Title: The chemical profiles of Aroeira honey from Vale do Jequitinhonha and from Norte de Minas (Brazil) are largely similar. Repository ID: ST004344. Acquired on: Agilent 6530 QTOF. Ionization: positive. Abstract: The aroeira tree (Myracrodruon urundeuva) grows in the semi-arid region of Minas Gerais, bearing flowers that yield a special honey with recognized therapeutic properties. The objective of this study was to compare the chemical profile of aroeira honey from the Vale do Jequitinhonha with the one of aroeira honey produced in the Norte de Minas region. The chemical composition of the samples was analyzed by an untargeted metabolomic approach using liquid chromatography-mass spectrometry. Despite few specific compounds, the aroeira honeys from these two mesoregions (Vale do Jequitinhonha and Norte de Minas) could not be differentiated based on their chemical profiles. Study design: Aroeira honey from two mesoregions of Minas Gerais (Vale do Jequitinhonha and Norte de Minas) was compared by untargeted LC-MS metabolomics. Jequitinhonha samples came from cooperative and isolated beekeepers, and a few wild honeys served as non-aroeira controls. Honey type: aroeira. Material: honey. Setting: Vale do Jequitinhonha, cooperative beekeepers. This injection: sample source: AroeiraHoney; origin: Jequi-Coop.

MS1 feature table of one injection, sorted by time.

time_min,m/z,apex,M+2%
2.57,1010.302,1.9e3,-
2.57,166.055,1.8e3,-
2.57,1173.360,1.7e3,-
2.57,304.105,1.7e3,-
2.57,1091.330,1.6e3,-
2.57,228.088,1.6e3,-
2.57,329.104,1.6e3,-
2.57,775.217,1.5e3,-
2.57,577.106,1.4e3,-
2.57,286.094,1.4e3,-
2.57,353.592,1.3e3,-
2.57,1343.412,1.3e3,-
2.57,937.267,1.3e3,-
2.57,767.731,1.3e3,-
2.57,125.071,1.2e3,-
2.57,1334.907,1.2e3,-
2.57,606.692,1.1e3,-
2.57,1001.301,1.1e3,-
2.57,369.031,1.1e3,-
2.57,758.222,1.0e3,-
2.57,840.262,1.0e3,-
2.57,1018.801,9.5e2,-
2.58,1019.312,3.5e3,-
2.58,686.203,3.4e3,-
2.58,416.166,3.3e3,-
2.58,420.163,3.1e3,-
2.58,217.070,2.9e3,-
2.58,232.126,2.7e3,-
2.58,1100.338,2.4e3,-
2.58,1181.365,2.3e3,-
2.58,335.095,2.3e3,-
2.58,460.156,1.9e3,-
2.58,1010.310,1.8e3,-
2.58,302.138,1.8e3,-
2.58,241.944,1.7e3,-
2.58,385.092,1.6e3,-
2.58,124.999,1.6e3,-
2.58,1181.864,1.6e3,-
2.58,1262.889,1.5e3,-
2.58,687.717,1.5e3,-
